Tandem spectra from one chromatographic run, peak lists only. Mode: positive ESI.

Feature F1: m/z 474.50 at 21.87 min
strong (>30%): 223.172 377.345 395.356 413.345 417.375 429.344 431.358 447.351 449.366 455.365 463.345 465.365 467.379 469.337

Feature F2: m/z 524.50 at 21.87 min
strong (>30%): 501.399 502.402 503.412 504.418 505.335 507.355 509.378 513.361 515.377 517.394 519.407 520.411 521.425 522.427

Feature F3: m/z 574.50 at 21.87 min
strong (>30%): 279.234 550.631 551.373 555.349 557.365 558.370 559.388 560.391 561.414 563.267 564.273
medium (5-30%): 551.634 559.468 562.419

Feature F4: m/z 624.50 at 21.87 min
strong (>30%): 601.398 603.411 603.529 605.422 607.446 609.457 610.181 611.378 613.327 615.438 617.452 618.456 619.469 621.409

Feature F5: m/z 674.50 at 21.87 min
strong (>30%): 184.075 353.269 651.473 663.456
medium (5-30%): 313.277 331.289 354.272 369.245 652.506 657.376 661.426 664.459 665.437 672.525

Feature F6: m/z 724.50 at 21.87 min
strong (>30%): 184.076 701.564 702.572 703.577 707.509
medium (5-30%): 680.446 701.405 704.575 706.516 708.510 709.504 716.554 717.539 719.584

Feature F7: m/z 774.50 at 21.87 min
strong (>30%): 184.075 756.560 757.557 758.564 760.587 767.551 768.536 769.560 770.523
medium (5-30%): 307.268 759.477 761.586 765.541 772.549

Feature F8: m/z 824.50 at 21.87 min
strong (>30%): 184.074 803.492 804.518 806.573 807.573 820.527
medium (5-30%): 307.265 802.563 805.534 808.584 809.565 818.512 821.529 822.555

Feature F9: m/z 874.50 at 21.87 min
strong (>30%): 307.263 603.533 866.584 867.589 870.615 871.615 872.581
medium (5-30%): 599.500 604.534 851.536 854.570 862.642 863.578 869.578

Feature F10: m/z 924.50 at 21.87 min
strong (>30%): 910.613 911.611 914.635
medium (5-30%): 307.262 627.530 628.534 901.517 902.520 903.516 912.608 913.599 915.577 915.643 916.563

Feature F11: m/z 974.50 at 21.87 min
strong (>30%): 954.644 955.648 958.669 959.669
medium (5-30%): 307.267 937.622 956.653 957.642 959.581 960.655 963.478 963.622 964.596 965.502

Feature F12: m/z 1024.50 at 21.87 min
strong (>30%): 1002.696 1003.698 1019.594 1020.592
medium (5-30%): 307.267 1000.670 1001.674 1004.695 1005.608 1007.644 1013.598 1021.598 1022.611 1022.762

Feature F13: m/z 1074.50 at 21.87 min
strong (>30%): 1063.627 1067.648 1068.646 1069.648
medium (5-30%): 1050.688 1051.671 1052.674 1053.695 1064.611 1064.700 1065.613 1065.673 1066.651 1070.654

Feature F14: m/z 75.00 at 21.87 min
strong (>30%): 59.049
medium (5-30%): 53.002 53.039 58.063 60.047 61.029 69.045
weak (<5%): 53.997 73.065

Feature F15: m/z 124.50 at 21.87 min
strong (>30%): 58.064 59.048 65.037 73.064 118.084
medium (5-30%): 77.038 79.051 91.052 93.057 107.070 108.078 109.012 114.089 122.095

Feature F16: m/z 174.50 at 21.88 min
strong (>30%): 149.023 158.155
medium (5-30%): 55.055 79.054 91.056 93.070 105.070 107.086 135.109 149.097 158.100 159.158 170.096 171.153

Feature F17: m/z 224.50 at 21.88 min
strong (>30%): 149.023 205.159
medium (5-30%): 67.054 81.070 93.070 107.085 121.103 145.102 159.067 163.147 177.056 206.162 219.173 220.180

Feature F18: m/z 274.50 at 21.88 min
strong (>30%): 149.023
medium (5-30%): 57.069 67.054 81.070 95.084 150.025 205.086 263.234 270.279
weak (<5%): 69.070 245.225 256.300

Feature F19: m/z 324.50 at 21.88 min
strong (>30%): 239.237 313.273 314.277
medium (5-30%): 57.070 71.086 81.070 85.102 95.086 109.102 123.117 240.241 257.248 312.363 315.281

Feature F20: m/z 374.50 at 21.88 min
strong (>30%): 353.268 354.272 369.242
medium (5-30%): 149.024 355.275 357.280 363.304 370.244
weak (<5%): 315.281 361.289 371.247

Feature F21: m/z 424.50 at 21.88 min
strong (>30%): 385.314 387.327 388.331 401.337 403.334 405.340 406.339 411.330 413.341 415.335 417.361 419.334 421.335
medium (5-30%): 407.336

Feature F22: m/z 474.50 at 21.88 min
strong (>30%): 223.171 377.343 395.352 413.345 417.373 429.343 431.359 447.348 449.365 455.367 463.345 465.365 467.376 469.335

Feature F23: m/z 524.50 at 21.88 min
strong (>30%): 501.396 502.401 503.411 504.415 505.332 507.350 509.378 513.362 515.374 517.391 519.405 520.409 521.421 522.427

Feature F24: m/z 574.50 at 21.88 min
strong (>30%): 279.234 521.422 550.629 551.373 555.348 557.365 558.369 559.385 560.393 561.411 563.266 564.272
medium (5-30%): 519.408 551.635

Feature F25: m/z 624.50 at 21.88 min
strong (>30%): 601.386 603.406 603.535 604.415 605.433 607.443 610.186 611.395 615.444 617.455 618.457 619.466 620.454 621.420

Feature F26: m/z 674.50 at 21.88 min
strong (>30%): 184.074 353.269 651.463 663.451 664.463
medium (5-30%): 331.285 354.270 413.310 652.460 657.355 659.426 660.404 665.436 672.523

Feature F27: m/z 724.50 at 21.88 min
strong (>30%): 184.073 701.559 702.565 703.575 707.507
medium (5-30%): 185.077 701.415 704.573 705.569 706.523 708.509 709.507 716.548 719.531

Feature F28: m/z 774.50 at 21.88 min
strong (>30%): 184.073 756.557 757.556 760.583 767.543 768.535 770.528
medium (5-30%): 752.541 758.561 759.475 761.583 765.535 769.557 772.551

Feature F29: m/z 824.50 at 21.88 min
strong (>30%): 806.567 807.571
medium (5-30%): 184.073 307.265 801.551 803.493 804.506 805.540 808.574 809.570 818.524 820.524 821.530 822.548

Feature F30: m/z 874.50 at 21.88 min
strong (>30%): 866.591 867.596 870.623 871.619
medium (5-30%): 307.266 603.532 849.555 851.550 852.548 853.564 868.588 869.565 872.557 872.624

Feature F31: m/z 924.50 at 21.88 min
strong (>30%): 910.613 911.613 914.636
medium (5-30%): 307.262 627.533 901.515 902.541 912.616 913.586 915.553 915.634 916.625 917.605 919.584

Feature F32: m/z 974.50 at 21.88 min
strong (>30%): 954.640 955.640 958.669 959.666
medium (5-30%): 307.263 951.538 956.637 957.645 959.606 960.634 963.473 964.498 965.469 965.610

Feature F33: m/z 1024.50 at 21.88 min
strong (>30%): 1002.698 1003.698 1004.695 1019.587 1020.589
medium (5-30%): 1006.635 1007.641 1008.659 1011.625 1013.632 1015.636 1021.595 1022.620 1022.763

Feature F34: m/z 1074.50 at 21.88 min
strong (>30%): 1063.621 1067.650 1068.651
medium (5-30%): 615.325 1051.557 1051.678 1058.593 1060.671 1062.627 1064.606 1065.606 1069.664 1070.657 1071.702

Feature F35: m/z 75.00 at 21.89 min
strong (>30%): 59.050
medium (5-30%): 53.002 53.038 58.870 60.049 61.033 65.037 69.045
weak (<5%): 51.024 60.084 70.064

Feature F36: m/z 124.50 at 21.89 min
strong (>30%): 58.064 59.049 65.037 73.063 118.086 121.029 122.093
medium (5-30%): 55.055 77.038 79.052 91.052 108.078 109.007 120.081

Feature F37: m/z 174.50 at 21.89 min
strong (>30%): 149.025 158.155
medium (5-30%): 73.066 79.055 91.055 102.092 107.086 131.085 135.047 149.098 156.084 158.099 159.158 170.094

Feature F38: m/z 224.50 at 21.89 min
strong (>30%): 149.024 205.160
medium (5-30%): 79.054 91.054 93.071 119.086 131.088 133.099 135.082 163.149 203.143 217.110 219.173 220.183

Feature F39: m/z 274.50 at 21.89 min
strong (>30%): 149.024
medium (5-30%): 67.054 81.069 95.084 150.028 205.086 245.227 256.301 263.239 270.280
weak (<5%): 57.069 119.086

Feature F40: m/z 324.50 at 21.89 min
strong (>30%): 239.238 313.274 314.280
medium (5-30%): 57.071 71.086 81.070 85.102 95.087 109.102 123.117 240.241 257.249 312.363 315.280

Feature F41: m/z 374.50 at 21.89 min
strong (>30%): 353.268 354.273 369.242
medium (5-30%): 149.025 355.273 363.315 370.247 371.244
weak (<5%): 338.343 339.307 356.246 356.319 357.158 365.302

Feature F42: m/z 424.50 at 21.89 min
strong (>30%): 149.024 377.336 385.313 387.328 401.328 403.336 405.337 406.342 411.325 413.341 415.340 417.355 419.330 421.336

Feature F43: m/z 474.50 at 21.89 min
strong (>30%): 223.171 377.344 395.353 413.344 417.374 429.341 431.357 447.350 449.365 455.369 463.346 465.362 467.375 469.332

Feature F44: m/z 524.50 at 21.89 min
strong (>30%): 501.396 502.398 503.409 504.414 505.331 507.351 509.377 513.358 515.373 517.389 519.403 520.407 521.420 522.427

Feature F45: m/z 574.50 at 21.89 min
strong (>30%): 279.233 550.630 551.369 551.633 555.349 557.364 558.368 559.387 560.390 560.473 561.413 562.418 563.267 564.273

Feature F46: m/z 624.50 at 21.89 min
strong (>30%): 601.388 603.414 603.529 605.430 607.446 609.458 610.186 613.431 615.448 617.460 618.459 619.481 620.432 621.415

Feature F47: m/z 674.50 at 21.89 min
strong (>30%): 184.073 353.267 651.474 663.451 664.458 665.434 672.522
medium (5-30%): 331.285 354.270 369.239 653.433 657.389 659.386 661.416

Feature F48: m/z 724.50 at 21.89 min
strong (>30%): 184.072 701.558 702.561 703.573 707.505
medium (5-30%): 185.074 680.441 701.405 704.576 706.502 708.507 709.500 716.544 717.548

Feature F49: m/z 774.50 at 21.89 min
strong (>30%): 184.072 756.550 757.553 758.559 759.464 760.577 767.538 768.549 769.550
medium (5-30%): 307.261 760.461 761.493 765.533 770.520

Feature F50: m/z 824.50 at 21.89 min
strong (>30%): 803.491 806.568 807.573 820.525 822.550
medium (5-30%): 184.073 307.265 761.454 804.516 805.507 808.575 809.561 818.525 821.534

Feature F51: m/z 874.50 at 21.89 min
strong (>30%): 866.586 867.589 870.617 871.623
medium (5-30%): 307.266 599.505 603.536 850.537 851.550 852.542 853.579 868.586 869.578 872.580

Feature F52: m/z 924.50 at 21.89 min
strong (>30%): 901.511 910.610 911.609 914.631 915.615
medium (5-30%): 307.262 627.529 893.574 902.511 903.525 909.545 912.615 913.594 924.506

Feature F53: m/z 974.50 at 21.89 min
strong (>30%): 954.636 955.628 958.661 959.666
medium (5-30%): 307.262 956.642 957.627 960.666 961.562 963.467 963.614 964.486 965.496 967.561

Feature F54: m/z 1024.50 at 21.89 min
strong (>30%): 1002.693 1003.695 1019.595 1020.603
medium (5-30%): 307.261 1003.566 1004.680 1005.706 1007.634 1008.651 1009.556 1012.612 1021.600 1022.762

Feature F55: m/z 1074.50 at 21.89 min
strong (>30%): 1067.653 1068.660 1069.669
medium (5-30%): 1051.709 1052.676 1053.642 1054.589 1056.544 1060.619 1063.619 1064.631 1066.174 1070.666 1072.676

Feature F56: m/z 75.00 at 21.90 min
strong (>30%): 59.048
medium (5-30%): 53.000 53.038 55.052 60.044 61.029 69.042 70.064 72.077
weak (<5%): 54.038

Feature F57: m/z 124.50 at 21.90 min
strong (>30%): 58.063 59.048 65.038 73.064 77.039 118.084
medium (5-30%): 55.053 59.072 79.054 91.052 107.073 108.078 121.031 122.096

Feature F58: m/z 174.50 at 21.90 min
strong (>30%): 158.153
medium (5-30%): 73.065 79.055 91.054 93.068 102.091 105.070 107.054 107.086 135.105 149.023 149.095 159.157 170.097

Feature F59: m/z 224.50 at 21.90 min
strong (>30%): 93.069 149.022 163.146 205.157 220.179
medium (5-30%): 79.054 81.068 95.084 107.084 121.099 135.080 149.097 206.161 219.172

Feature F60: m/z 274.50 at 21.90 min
strong (>30%): 149.024
medium (5-30%): 67.054 81.071 95.086 150.028 205.088 245.228 263.239 270.281
weak (<5%): 57.071 69.070 97.102 256.302

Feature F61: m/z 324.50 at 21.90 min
strong (>30%): 239.238 313.276 314.280
medium (5-30%): 57.070 71.086 81.070 83.087 85.102 95.086 109.102 240.242 257.249 312.364 315.282

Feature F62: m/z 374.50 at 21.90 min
strong (>30%): 353.266 354.270 369.241
medium (5-30%): 149.023 315.280 355.270 357.157 357.285 370.246 371.239
weak (<5%): 361.311 362.312 363.309 371.308

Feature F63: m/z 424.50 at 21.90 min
strong (>30%): 149.022 377.341 385.309 387.326 401.335 403.327 405.336 406.337 407.330 411.325 415.343 417.362 419.324 421.333

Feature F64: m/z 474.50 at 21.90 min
strong (>30%): 223.171 377.344 395.352 413.343 417.374 419.354 431.355 447.352 449.365 455.375 463.345 465.364 467.376 469.330

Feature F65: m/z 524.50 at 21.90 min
strong (>30%): 475.382 485.399 501.396 502.402 503.410 504.415 505.329 507.356 513.357 515.374 517.390 519.406 521.422 522.426

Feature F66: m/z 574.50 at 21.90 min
strong (>30%): 279.233 521.419 550.631 551.371 555.349 557.364 558.370 559.386 560.391 561.414 562.417 563.266
medium (5-30%): 551.633 564.268

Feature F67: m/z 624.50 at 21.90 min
strong (>30%): 355.072 601.391 603.407 603.534 605.428 607.442 609.460 610.178 615.444 617.452 618.454 619.390 619.469 621.419

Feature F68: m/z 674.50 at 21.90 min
strong (>30%): 184.074 353.268 369.237 413.308 650.443 651.460 652.461 659.402 661.416 663.446 664.449 665.458 672.520
medium (5-30%): 354.269

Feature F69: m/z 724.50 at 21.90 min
strong (>30%): 184.073 701.562 702.570 703.575 707.506
medium (5-30%): 185.076 680.438 701.411 704.576 706.519 708.507 715.454 716.543 717.546

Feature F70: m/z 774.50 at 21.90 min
strong (>30%): 184.073 756.559 757.557 758.554 759.466 760.584 765.532 767.545 768.523 769.555 770.541
medium (5-30%): 307.266 761.576 772.567

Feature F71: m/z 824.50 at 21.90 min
strong (>30%): 184.074 803.497 804.516 806.572 807.577 820.528 822.551
medium (5-30%): 307.265 802.533 805.531 808.576 809.565 810.556 821.526

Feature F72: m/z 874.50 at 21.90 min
strong (>30%): 851.547 866.591 867.591 870.621 871.606
medium (5-30%): 307.267 603.541 849.564 852.546 853.567 862.646 868.594 869.562 872.587

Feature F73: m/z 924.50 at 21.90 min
strong (>30%): 910.604 911.607 914.636 915.640
medium (5-30%): 307.261 627.534 901.520 902.504 903.514 909.544 912.614 913.602 915.569 916.625

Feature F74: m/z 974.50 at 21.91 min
strong (>30%): 954.637 955.637 958.667 959.665 960.659
medium (5-30%): 307.260 523.254 938.599 956.644 961.663 962.664 963.469 963.622 968.622

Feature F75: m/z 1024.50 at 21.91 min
strong (>30%): 1002.692 1003.693 1019.591
medium (5-30%): 561.216 1001.622 1004.688 1005.704 1007.614 1008.677 1015.601 1020.590 1021.611 1022.580 1022.747

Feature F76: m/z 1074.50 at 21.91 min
strong (>30%): 1063.618 1067.658 1068.651 1069.645
medium (5-30%): 543.246 1051.698 1052.688 1053.598 1064.646 1065.652 1066.658 1068.501 1070.657 1071.625

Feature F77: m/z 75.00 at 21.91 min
strong (>30%): 59.049
medium (5-30%): 53.002 53.040 60.047 61.030 65.037 69.046 70.067
weak (<5%): 51.024

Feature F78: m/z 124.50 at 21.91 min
strong (>30%): 58.065 59.049 65.040 72.082 73.065 108.082 118.086 121.029 122.097
medium (5-30%): 60.045 77.039 91.054 93.056 114.091

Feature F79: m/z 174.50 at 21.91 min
strong (>30%): 149.023 158.154
medium (5-30%): 55.054 73.065 79.054 81.069 91.054 102.092 107.085 135.104 149.097 158.099 159.157 170.096

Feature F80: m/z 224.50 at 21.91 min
strong (>30%): 93.067 149.021 163.146 205.156 220.178
medium (5-30%): 77.038 91.052 95.084 145.098 149.096 206.161 207.168 217.105 219.170

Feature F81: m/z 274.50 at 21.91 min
strong (>30%): 149.024
medium (5-30%): 67.054 81.070 95.084 150.027 205.085 245.229 256.299 263.237 270.279
weak (<5%): 57.069 121.101 133.100 135.117

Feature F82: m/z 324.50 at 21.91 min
strong (>30%): 239.238 313.275 314.280
medium (5-30%): 57.070 71.085 81.070 85.101 95.086 109.101 123.117 240.241 257.250 312.364 315.282

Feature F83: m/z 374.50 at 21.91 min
strong (>30%): 353.267
medium (5-30%): 149.023 277.144 343.266 354.273 355.274 356.245 357.158 363.310 365.304 368.316 369.241 370.245
weak (<5%): 357.245

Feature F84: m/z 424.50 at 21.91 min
strong (>30%): 149.023 385.311 387.326 388.333 401.331 403.335 405.340 406.340 407.329 411.327 413.339 417.342 419.333 421.333

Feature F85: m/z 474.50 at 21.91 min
strong (>30%): 223.171 377.343 389.344 395.354 413.344 417.375 431.355 447.350 449.364 455.367 463.345 465.367 467.376 469.331

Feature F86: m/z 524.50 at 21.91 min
strong (>30%): 501.397 502.399 503.410 504.416 505.331 506.336 507.354 509.371 513.358 515.374 517.389 519.404 521.422 522.426

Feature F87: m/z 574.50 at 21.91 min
strong (>30%): 279.235 521.423 550.630 551.373 555.349 557.365 558.371 559.388 560.386 561.413 562.418 563.267
medium (5-30%): 551.635 552.384

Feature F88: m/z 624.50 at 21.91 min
strong (>30%): 601.388 603.402 603.534 604.405 605.424 607.445 610.182 615.440 616.442 617.454 618.443 619.471 620.444 621.410

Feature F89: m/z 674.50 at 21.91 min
strong (>30%): 184.072 353.267 650.442 651.457 661.399 663.449 664.443 665.443 672.526
medium (5-30%): 369.239 651.542 658.477 659.365 671.418

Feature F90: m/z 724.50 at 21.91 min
strong (>30%): 184.073 701.563 702.564 703.577 707.506
medium (5-30%): 185.075 701.408 704.568 706.510 708.512 709.507 715.448 716.548 721.502

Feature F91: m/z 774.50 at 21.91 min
strong (>30%): 184.074 307.265 756.562 757.556 759.466 760.587 761.480 767.549 770.570
medium (5-30%): 758.560 762.518 765.541 768.548 769.560

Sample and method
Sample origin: Homo sapiens
Acquired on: TripleTOF 5600+
Sample: material: serum; method: SWATH positive mode; clinical group: NASH with hepatocellular carcinoma
Dataset: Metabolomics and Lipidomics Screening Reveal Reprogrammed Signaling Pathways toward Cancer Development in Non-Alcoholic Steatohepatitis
